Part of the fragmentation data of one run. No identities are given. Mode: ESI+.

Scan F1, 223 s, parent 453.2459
#m/z (Th)	RelativeIntensity
453.2446	100
451.2686	32
451.1956	3
450.7181	2
450.3217	3
450.2598	4
434.2631	3
433.2911	3
433.2542	3
433.2153	4
373.1569	2
371.1852	2
351.2152	3
347.2205	3
297.1452	3
237.0878	2
227.1158	2
203.1439	3
193.1280	2
141.0559	3
127.0747	2
99.0759	3

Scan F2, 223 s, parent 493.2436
#m/z (Th)	RelativeIntensity
493.2434	100
491.2930	22
491.1922	4
490.2840	7
490.2470	4
477.2714	4
475.2653	4
441.2659	4
345.1214	3
312.0782	4
309.1713	5
307.1631	5
291.2064	3
265.1369	4
264.1193	3
253.1482	3
251.0968	4
247.1383	5
143.1029	5
141.0962	4
99.0431	4
95.0823	4

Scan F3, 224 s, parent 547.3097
#m/z (Th)	RelativeIntensity
545.3163	100
529.3073	37
415.2279	24
411.2709	18
387.2411	26
373.1869	20
359.1994	28
341.1736	24
338.1029	23
337.1062	76
294.1730	18
291.1549	23
241.1907	18
229.1349	24
227.1239	19
223.1344	18
217.1457	19
213.1112	26
189.1138	24
157.0857	21
135.1106	21
125.0928	44

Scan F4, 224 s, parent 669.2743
#m/z (Th)	RelativeIntensity
669.2717	100
667.3361	30
666.4100	7
611.2589	8
610.2518	7
609.2479	30
573.5186	5
549.2310	18
512.7267	5
447.1237	5
429.1893	9
423.1863	5
354.1003	6
353.0989	49
347.1782	6
338.1109	12
337.1799	7
337.1047	36
335.2192	7
281.1816	5
171.1370	6
163.0691	5

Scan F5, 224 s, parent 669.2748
#m/z (Th)	RelativeIntensity
669.2661	100
667.4724	8
667.4103	10
667.3589	21
667.2530	11
666.3982	10
666.3474	11
632.2810	4
611.2559	5
610.2579	4
609.2515	22
550.2239	5
549.2329	11
429.1895	6
353.2014	6
353.1015	19
338.1097	7
337.1066	14
274.2646	8
227.1351	6
191.1479	5
127.0745	6

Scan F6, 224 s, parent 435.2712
#m/z (Th)	RelativeIntensity
435.2733	100
433.7328	2
433.2526	23
433.1772	5
433.0532	2
416.2646	1
415.2385	2
396.7741	1
374.2718	1
335.1945	2
308.1459	2
291.1990	1
249.1445	2
245.1356	2
237.0781	2
233.1154	2
227.1290	2
213.0700	1
209.0780	2
147.0765	1
141.0851	2
125.0985	2

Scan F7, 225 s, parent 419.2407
#m/z (Th)	RelativeIntensity
419.2415	100
417.2597	12
417.2211	11
416.9529	2
388.2108	6
363.2232	2
334.1681	2
303.1587	4
264.0980	2
255.1739	3
229.1624	3
227.1429	2
217.0908	2
207.1400	2
190.1668	2
173.1155	4
169.0473	2
167.0953	2
143.1056	2
139.0784	2
137.0982	2
109.0960	2

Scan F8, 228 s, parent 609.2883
#m/z (Th)	RelativeIntensity
609.2949	100
607.3409	52
606.3602	19
549.2265	7
545.2622	7
532.2974	6
489.2079	7
435.1986	6
423.2040	8
421.1897	13
367.2077	5
365.1384	8
351.2123	5
339.1894	5
337.1017	18
294.1733	5
265.1398	10
248.0963	6
246.1434	8
227.1213	7
177.1066	6
139.1099	6

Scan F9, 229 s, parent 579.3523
#m/z (Th)	RelativeIntensity
579.3508	90
577.3859	14
577.3351	100
576.3225	13
559.3224	12
521.3129	11
519.3016	7
477.2783	6
464.2625	10
463.2677	15
461.2494	10
437.2480	7
437.2157	7
435.2294	6
421.2617	6
401.2102	5
387.2388	9
373.2291	11
361.1958	8
337.1062	7
267.1544	10
227.1242	11

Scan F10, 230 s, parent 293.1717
#m/z (Th)	RelativeIntensity
293.1727	100
283.1756	12
274.1889	10
231.0914	14
225.0408	15
219.1425	10
193.1120	10
190.0978	10
189.1106	9
179.1328	16
177.1667	11
177.1081	10
177.0775	13
166.0940	15
162.1330	10
145.0995	10
141.0897	10
125.0830	10
123.0376	21
108.0874	9
95.0810	30
93.0683	24

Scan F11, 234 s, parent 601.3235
#m/z (Th)	RelativeIntensity
599.3626	22
599.3004	11
598.3204	18
585.3232	15
584.3174	11
583.3169	100
416.2355	12
415.2340	20
414.2160	33
413.2180	69
398.2298	21
397.2228	25
365.1382	20
337.1057	18
313.2073	12
245.1371	12
228.1295	26
227.1269	59
213.1162	11
189.1101	23
187.0978	14
171.0983	15

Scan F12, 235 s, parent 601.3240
#m/z (Th)	RelativeIntensity
599.3376	24
599.2339	3
598.3284	100
597.3301	8
584.3267	4
583.3102	24
565.3004	4
564.2979	3
437.2210	4
420.2283	3
415.2517	4
414.2211	7
413.2192	14
410.2291	5
399.2288	3
397.2174	9
395.2038	4
365.1406	4
228.1310	3
227.1240	23
187.1035	3
83.0451	3

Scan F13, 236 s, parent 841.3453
#m/z (Th)	RelativeIntensity
841.3465	100
839.5122	3
839.4589	5
839.3927	5
838.4062	3
837.4905	5
837.4297	3
782.3338	3
781.3237	18
722.3108	3
721.2961	6
662.2924	4
613.2805	3
612.3030	3
542.2791	3
539.3713	3
529.6642	3
518.3162	3
515.3346	3
321.2023	3
209.1329	3
195.1037	4

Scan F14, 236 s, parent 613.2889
#m/z (Th)	RelativeIntensity
613.2902	100
611.3531	31
611.3021	43
610.3726	9
610.3369	11
559.3762	6
495.2347	6
455.2243	7
453.1795	8
429.2462	10
426.1919	6
425.1862	25
365.1390	10
355.2111	7
323.1961	7
227.1246	12
227.0592	9
226.1146	7
189.1236	10
171.1026	10
167.1002	8
97.0927	8

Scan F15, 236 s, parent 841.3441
#m/z (Th)	RelativeIntensity
841.3486	100
839.5477	4
839.4896	5
839.4564	6
838.4593	4
837.4761	3
821.3652	3
782.3286	6
781.3267	25
721.2985	5
666.8408	3
601.2654	3
541.2498	4
531.3028	4
525.2353	4
467.3164	3
421.2422	3
393.2665	3
339.1967	4
219.1376	5
195.1189	4
143.1087	3

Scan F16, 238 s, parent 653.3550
#m/z (Th)	RelativeIntensity
653.3481	19
651.3683	19
651.2867	4
650.3867	4
650.3508	5
483.1727	3
471.2122	4
470.1373	3
469.1553	8
467.1551	3
465.2479	4
338.1076	25
337.2343	4
337.1622	4
337.1058	100
336.2275	4
261.0417	3
227.1294	4
144.1007	3
133.0991	3
125.0863	3
99.0374	4

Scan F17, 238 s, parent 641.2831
#m/z (Th)	RelativeIntensity
641.2839	100
639.3391	19
623.3709	3
607.4139	3
525.4135	3
471.1888	14
455.1639	2
454.7728	2
454.1823	4
453.1801	15
451.2258	2
437.2067	2
415.2266	3
397.2263	2
352.1968	2
321.1514	3
301.0988	2
245.0674	6
239.0922	2
228.1194	4
227.1232	7
207.1339	3

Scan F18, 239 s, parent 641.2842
#m/z (Th)	RelativeIntensity
641.2807	100
639.3703	12
639.3271	25
639.2719	11
638.3933	18
638.3369	19
624.3476	10
607.3041	8
595.3333	7
472.1909	13
469.1672	7
453.2485	13
453.1827	23
450.2827	8
337.1076	8
309.2020	8
279.1892	12
245.0649	8
227.1242	31
221.1142	8
213.1107	9
95.0473	7

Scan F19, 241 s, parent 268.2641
#m/z (Th)	RelativeIntensity
268.2623	100
254.0958	2
251.1368	1
251.0972	2
249.2440	3
249.2191	2
249.1864	2
249.1345	2
237.1141	2
236.1427	3
231.2142	1
212.2066	2
199.0592	2
179.1416	3
151.1060	2
149.1279	2
149.0847	2
123.1142	2
121.0983	2
107.0826	2
96.0818	2

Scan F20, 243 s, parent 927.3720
#m/z (Th)	RelativeIntensity
927.3835	100
925.5008	9
923.5248	13
923.4943	11
885.7202	4
868.3724	5
867.3649	14
808.3489	5
807.3767	7
747.3146	5
692.3430	5
617.2964	4
546.2878	4
539.2911	4
519.2952	6
509.2937	4
507.3023	6
442.0125	4
392.2033	4
305.1841	4
233.1310	4
221.1244	6

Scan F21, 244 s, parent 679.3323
#m/z (Th)	RelativeIntensity
679.3300	48
677.4550	13
677.3747	28
677.3035	7
676.3972	8
676.3348	9
485.2898	6
383.1553	6
381.1271	11
367.1368	6
366.1423	25
365.3025	7
365.2073	6
365.1361	100
363.2101	6
363.1731	10
337.1056	34
335.2237	8
321.2014	7
227.1300	6
223.1377	8
149.0966	7

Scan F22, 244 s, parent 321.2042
#m/z (Th)	RelativeIntensity
321.2026	100
319.1866	9
319.1712	6
310.1645	6
301.2250	5
301.2037	6
299.1662	9
298.1894	6
250.1498	9
250.1150	5
203.0040	7
199.0734	5
193.1159	7
184.0008	5
167.1272	7
157.0935	5
155.0779	5
139.1069	7
131.0259	7
114.0493	7
99.1117	5
99.0752	7

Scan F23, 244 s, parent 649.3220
#m/z (Th)	RelativeIntensity
649.3181	52
647.3848	11
647.2619	2
646.3827	4
646.2559	2
635.0215	2
629.4102	2
629.3652	3
505.2487	2
453.2108	2
339.1073	3
338.1100	8
337.2382	10
337.1056	100
336.2234	13
335.2185	62
333.1807	4
332.2007	3
307.1902	4
203.1375	2
167.1070	2
143.1039	3

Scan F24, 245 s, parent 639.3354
#m/z (Th)	RelativeIntensity
639.3361	100
637.3949	24
637.3622	14
637.3187	11
636.4322	15
636.3408	10
623.3289	7
621.3789	8
607.3340	8
589.6402	6
461.2796	7
451.2280	13
435.2420	6
397.1931	7
393.2238	8
331.1761	7
277.2275	7
249.1124	7
227.1286	10
217.1288	8
148.1180	6
123.0379	7

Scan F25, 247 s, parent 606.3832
#m/z (Th)	RelativeIntensity
604.3887	58
603.3743	100
587.3011	17
525.1722	17
449.2556	21
427.3574	25
427.3207	34
426.3246	72
425.3437	29
421.2177	30
417.2507	18
365.2338	23
365.1350	23
337.1047	56
293.2108	15
293.1773	19
263.1516	16
245.1387	15
227.1265	30
189.0899	17
184.1569	14
154.0855	24

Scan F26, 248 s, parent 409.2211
#m/z (Th)	RelativeIntensity
409.2196	100
407.2426	42
388.2730	7
377.2316	11
371.2179	8
370.1884	9
363.2260	7
362.2300	8
337.0327	7
311.2090	8
303.0725	9
294.1215	9
277.0092	10
275.1968	7
249.1536	8
237.1516	9
211.1680	8
210.0906	8
201.1459	7
159.0956	7
124.0024	10
105.0286	8

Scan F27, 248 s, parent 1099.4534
#m/z (Th)	RelativeIntensity
1099.4569	100
1096.6381	4
1095.5492	5
1040.4436	7
1039.4407	8
890.9112	5
859.3740	5
830.4011	4
794.9462	5
785.4417	4
781.4158	5
539.2775	4
523.2224	4
513.2306	4
409.2564	4
403.2521	4
337.2065	4
285.1706	5
273.1046	4
264.1507	4
213.1210	3
209.0888	4

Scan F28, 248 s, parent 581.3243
#m/z (Th)	RelativeIntensity
581.3275	100
579.3396	98
578.3372	33
558.0153	10
525.3529	13
507.2858	8
421.2466	10
379.2145	9
363.2108	14
337.1089	22
335.1870	8
295.1587	10
291.1920	17
283.1702	8
277.1785	8
275.1389	10
267.1570	10
265.1479	11
249.1668	10
191.1369	9
161.1347	8
124.0763	8

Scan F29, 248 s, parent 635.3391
#m/z (Th)	RelativeIntensity
635.3430	100
633.4199	13
633.3514	16
632.3538	8
615.3394	4
493.2799	4
475.2300	6
449.2517	5
425.2456	4
393.2411	7
387.1974	5
337.1020	10
323.1834	4
263.1725	5
249.1122	7
229.1273	4
221.1543	5
201.1298	5
195.1234	6
187.1333	5
163.0931	4
137.0850	4

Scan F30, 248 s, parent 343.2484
#m/z (Th)	RelativeIntensity
343.2507	28
341.1315	10
328.1738	4
327.2574	5
241.2381	5
209.1427	5
177.1287	5
175.0988	6
169.1163	5
165.0859	4
164.0751	8
163.0738	100
155.0951	5
151.1111	4
149.0568	11
133.0981	5
127.1057	7
125.0919	11
117.0843	4
109.0967	9
105.0275	15
95.0817	10

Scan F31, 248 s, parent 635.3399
#m/z (Th)	RelativeIntensity
635.3390	100
633.3606	37
632.3634	5
556.2419	6
523.2648	7
477.3063	5
447.2400	8
345.2122	5
338.1044	11
337.1079	23
321.1110	13
320.3143	5
319.3052	8
318.2983	15
284.0283	6
283.0204	5
249.1104	11
207.1374	7
193.1355	5
149.0551	5
133.0849	8
113.0672	6

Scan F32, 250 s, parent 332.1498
#m/z (Th)	RelativeIntensity
267.0544	2
197.0097	2
150.0600	9
149.0573	100
105.0288	8

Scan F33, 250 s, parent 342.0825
#m/z (Th)	RelativeIntensity
342.0834	13
340.2537	4
340.1094	8
285.0308	7
284.0309	11
283.0260	87
281.0275	6
267.0154	3
265.0149	12
257.0130	3
239.9978	3
239.0006	20
212.9803	6
200.9860	3
183.9760	3
182.9739	5
163.0738	13
150.0585	8
149.0569	100
106.0333	16
105.0295	96
95.0445	3

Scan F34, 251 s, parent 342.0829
#m/z (Th)	RelativeIntensity
340.3903	9
340.3582	9
340.2543	22
340.1103	40
323.0157	6
285.0292	11
284.0296	15
283.0268	91
281.0345	11
265.0123	19
263.0270	5
259.1250	5
238.9988	26
213.9864	6
190.1135	5
169.0789	5
163.0722	43
150.0599	8
149.0558	86
106.0320	10
105.0298	100
102.0537	6

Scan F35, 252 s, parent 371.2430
#m/z (Th)	RelativeIntensity
371.2418	100
369.4263	3
369.3877	2
369.2595	2
369.2211	2
319.1136	2
268.2652	4
245.1325	3
245.0720	3
227.1246	3
204.0511	4
195.0324	2
190.1173	3
189.1091	23
189.0768	2
172.1016	2
171.0988	7
167.1304	2
149.0569	5
128.1152	4
127.1071	9
125.0929	17

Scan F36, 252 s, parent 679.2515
#m/z (Th)	RelativeIntensity
677.4485	11
677.4086	10
677.3475	7
677.2950	4
676.4167	3
676.3635	3
429.2625	3
367.2497	4
367.2013	4
367.1414	7
366.2426	4
366.1413	19
365.2300	10
365.1359	100
364.1946	2
338.1103	18
337.1051	41
263.2394	5
250.1623	3
222.1214	3
199.1657	3
155.1023	3

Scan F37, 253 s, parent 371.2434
#m/z (Th)	RelativeIntensity
371.2436	100
369.4293	17
369.2401	12
367.1793	10
367.1298	10
362.7016	9
359.2471	13
352.3174	9
333.1296	11
290.0351	12
289.2045	12
268.2664	9
253.2138	11
218.0372	10
198.1864	9
189.1118	39
181.1614	10
171.1008	17
151.1116	9
149.0637	16
127.1075	21
125.0935	21

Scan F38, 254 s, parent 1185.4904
#m/z (Th)	RelativeIntensity
1185.4916	100
1182.7274	3
1126.4620	5
1125.4774	11
1066.4607	2
1065.4413	3
1005.4247	4
946.3878	2
945.4132	2
869.5060	2
868.5027	2
825.3560	2
767.8619	2
709.3724	3
707.1550	2
671.4738	2
649.3847	2
622.0306	2
566.3480	3
525.1748	2
458.2978	2
168.0987	2

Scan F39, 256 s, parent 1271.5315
#m/z (Th)	RelativeIntensity
1271.5253	100
1259.5529	4
1236.4376	2
1214.5151	2
1213.5295	3
1212.5171	4
1211.5165	9
1152.4763	4
1151.4751	4
1106.3324	3
1089.9043	2
1021.2663	3
942.8935	2
793.6591	2
775.3802	2
753.4089	2
549.7547	2
457.2142	2
283.1672	2
228.1525	2
180.0685	2
125.0915	2

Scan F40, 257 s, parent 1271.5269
#m/z (Th)	RelativeIntensity
1271.5265	100
1240.5560	2
1213.4958	3
1212.5518	2
1212.4991	4
1211.5115	10
1195.4854	3
1152.5154	3
1151.4935	7
1091.4858	4
1031.4501	5
911.2837	2
718.7627	2
709.4439	2
699.3923	2
650.3385	3
617.3567	2
570.6110	3
555.2426	2
498.2943	2
210.1439	2
207.0719	2

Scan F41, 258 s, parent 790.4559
#m/z (Th)	RelativeIntensity
790.4585	100
788.9396	13
787.9553	26
787.6061	12
787.4745	37
786.4700	17
780.4719	12
769.4323	13
763.3513	11
673.3873	11
596.3591	12
477.2627	13
443.2653	10
431.2450	12
419.2230	14
227.2032	31
207.1020	11
201.1596	15
159.0842	11
155.1041	12
153.1062	13
151.1091	11

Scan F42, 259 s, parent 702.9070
#m/z (Th)	RelativeIntensity
702.9044	100
701.3611	19
700.2981	14
699.4106	36
679.7624	14
507.3299	21
489.2468	14
419.2365	17
391.2453	32
365.1378	16
342.7741	20
340.3555	14
335.1982	16
331.1816	14
277.2167	22
263.1252	16
246.1407	14
227.1986	55
227.1355	23
185.1321	14
177.1076	25
143.1055	17

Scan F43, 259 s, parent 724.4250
#m/z (Th)	RelativeIntensity
724.4226	100
722.4632	26
722.4111	25
722.3771	19
721.4042	47
567.8030	13
549.3083	14
542.3093	14
407.2719	14
407.2427	15
407.1479	24
392.2124	12
383.2018	12
337.1039	18
283.1718	12
228.2074	15
227.1975	49
227.1273	14
163.1025	13
133.0811	17
125.0943	17
99.0165	14

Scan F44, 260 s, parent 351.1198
#m/z (Th)	RelativeIntensity
351.1195	100
349.2356	13
349.1806	7
347.2366	3
333.2430	3
329.2012	2
312.1959	3
291.2204	4
291.1239	3
285.0890	3
284.9416	2
236.1427	2
229.0842	2
222.1562	2
222.0987	3
203.0640	3
195.0998	3
179.0668	3
164.0706	3
151.1106	2
147.0878	3
123.0030	3

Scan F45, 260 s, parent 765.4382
#m/z (Th)	RelativeIntensity
765.4373	100
763.5063	9
763.4388	37
762.4643	13
762.3940	6
761.4270	6
745.4133	6
621.3515	5
612.2781	5
593.3619	6
579.3341	5
577.3340	6
451.2288	7
338.1237	5
303.0870	5
283.1272	5
243.1202	6
228.1987	5
227.2011	39
227.1328	6
210.1136	6
184.0755	5

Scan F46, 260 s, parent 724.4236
#m/z (Th)	RelativeIntensity
724.4205	100
722.4875	12
722.4342	21
722.3793	28
721.4225	30
721.3707	17
703.4316	9
679.4969	10
668.3979	9
431.2604	12
419.2709	9
415.2408	11
409.2531	10
409.1272	13
393.2114	11
375.1930	9
351.1288	11
269.1429	9
227.2031	22
176.0955	14
133.0808	11
89.0566	13

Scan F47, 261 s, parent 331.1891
#m/z (Th)	RelativeIntensity
331.1910	100
329.3634	13
329.3017	7
313.3073	5
292.0977	6
287.2194	7
281.1268	6
260.1083	5
256.2383	5
252.9886	5
249.0468	5
197.0466	5
195.1023	7
164.0702	8
163.0723	37
149.0570	62
136.9940	6
135.0706	5
123.1119	5
120.0513	5
119.0441	19
105.0284	11

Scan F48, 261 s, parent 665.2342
#m/z (Th)	RelativeIntensity
663.4335	19
663.3488	11
663.2833	5
662.4112	7
661.3565	3
547.3633	6
507.2719	5
478.2773	4
355.2716	6
352.1272	13
351.2562	6
351.1213	100
338.1550	4
338.1087	14
337.2423	6
337.1979	4
337.1041	78
333.2022	9
227.1242	3
183.0300	5
134.0986	3
133.0858	3

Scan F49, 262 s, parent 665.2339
#m/z (Th)	RelativeIntensity
663.4103	33
663.3629	22
662.3997	10
661.3870	9
653.3619	5
645.3646	9
584.3785	5
518.7488	6
506.2452	13
453.2825	6
421.2496	5
398.2105	5
352.1306	18
351.2266	7
351.1206	100
338.1077	16
337.1050	85
335.2223	8
324.1588	5
297.0994	6
291.1919	6
274.1702	5

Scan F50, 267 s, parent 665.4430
#m/z (Th)	RelativeIntensity
665.4428	100
663.4208	46
663.3524	19
663.3146	15
662.9230	8
662.4181	13
662.3750	24
603.4061	7
558.8568	12
519.2709	8
509.7280	7
490.2836	7
351.2135	8
337.1072	32
317.1087	8
257.1461	9
253.1408	7
234.1714	8
209.0574	7
184.0496	8
133.0827	9
109.0608	8

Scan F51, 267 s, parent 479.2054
#m/z (Th)	RelativeIntensity
479.2047	100
477.3203	17
477.2867	24
477.2349	11
476.2921	6
475.3299	6
444.2789	5
425.2614	5
423.1973	5
395.3232	4
383.1791	4
342.6766	4
336.7345	5
327.2111	4
322.2408	7
315.1166	6
308.6663	5
252.1271	4
235.1240	5
189.1168	4
159.1124	5
146.0667	4

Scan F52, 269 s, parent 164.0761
#m/z (Th)	RelativeIntensity
164.0748	30
106.0323	10
105.0294	100
104.9165	3
95.0442	4

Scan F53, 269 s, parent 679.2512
#m/z (Th)	RelativeIntensity
677.4080	3
366.1407	15
365.1364	62
339.1099	5
338.1107	25
337.1046	100
335.2153	2

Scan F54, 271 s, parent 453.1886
#m/z (Th)	RelativeIntensity
453.1858	100
451.3015	14
451.2577	23
450.7579	5
450.2532	6
438.3595	7
438.2850	7
417.3085	10
405.1812	8
397.2925	9
331.1447	8
304.2977	6
295.0407	6
243.2309	6
243.0468	6
225.0423	7
173.1320	5
171.0981	6
162.1370	5
137.0951	10
105.0677	6
102.0648	6

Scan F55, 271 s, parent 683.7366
#m/z (Th)	RelativeIntensity
683.7357	100
682.0787	10
681.7454	6
681.4786	6
681.4031	16
681.3267	5
680.4565	27
680.3902	6
679.4437	6
367.1379	9
366.1385	21
365.1353	17
338.1078	10
337.1060	12
291.2379	6
247.2051	9
210.1183	10
177.1132	13
133.0847	13
89.0562	11
87.0365	6
80.0469	6

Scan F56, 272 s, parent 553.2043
#m/z (Th)	RelativeIntensity
553.2036	100
551.6591	13
551.3209	22
550.3885	2
550.3339	2
549.9870	1
538.3342	1
432.1606	3
431.1666	4
395.2444	2
389.3025	2
388.3055	14
334.0951	2
333.0894	4
328.6594	2
293.2143	2
255.2350	2
166.0885	2
146.0905	2
133.0817	3
106.0474	7
89.0570	3

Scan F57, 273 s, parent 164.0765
#m/z (Th)	RelativeIntensity
164.0761	39
106.0325	11
105.0290	100

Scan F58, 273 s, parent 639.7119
#m/z (Th)	RelativeIntensity
639.7095	100
638.0565	18
637.9962	3
637.7136	17
637.4448	8
637.3721	15
636.4390	10
539.2894	4
479.2548	3
366.1406	10
365.1354	23
333.2090	4
297.1657	8
254.1432	4
248.2009	3
247.2048	3
232.1337	4
221.1391	4
177.1136	9
166.0880	4
133.0825	11
89.0573	3

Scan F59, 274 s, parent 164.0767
#m/z (Th)	RelativeIntensity
164.0762	38
106.0326	10
105.0292	100

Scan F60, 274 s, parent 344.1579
#m/z (Th)	RelativeIntensity
164.0764	10
163.0732	100
105.0291	14

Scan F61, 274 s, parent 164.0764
#m/z (Th)	RelativeIntensity
164.0759	42
106.0329	13
105.0291	100
77.0324	2

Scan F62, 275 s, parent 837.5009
#m/z (Th)	RelativeIntensity
837.4988	100
835.5219	11
835.0219	12
834.4849	3
833.5527	1
805.0041	1
365.1441	3
291.2319	1
232.1287	1
221.1365	1
210.1140	1
199.1187	1
188.1050	1
177.1096	4
175.0945	1
165.0884	1
146.0907	1
133.0828	5
131.0656	2
124.0769	1
117.0873	1
87.0389	1

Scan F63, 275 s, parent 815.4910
#m/z (Th)	RelativeIntensity
815.4863	100
813.5119	17
813.0081	14
812.5587	1
812.4811	3
811.5319	1
805.0099	1
782.4561	1
452.2301	1
451.2329	2
291.2304	2
247.2045	1
210.1165	1
188.1032	1
177.1111	4
166.0907	1
165.0858	1
155.0967	2
144.0745	2
133.0820	4
89.0540	2
87.0386	2

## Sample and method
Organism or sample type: Homo sapiens
Acquired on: maXis
Study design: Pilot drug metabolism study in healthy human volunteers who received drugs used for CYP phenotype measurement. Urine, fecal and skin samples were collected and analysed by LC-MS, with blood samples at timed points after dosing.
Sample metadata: material: skin; clinical group: healthy
Project: DrugMetabolism
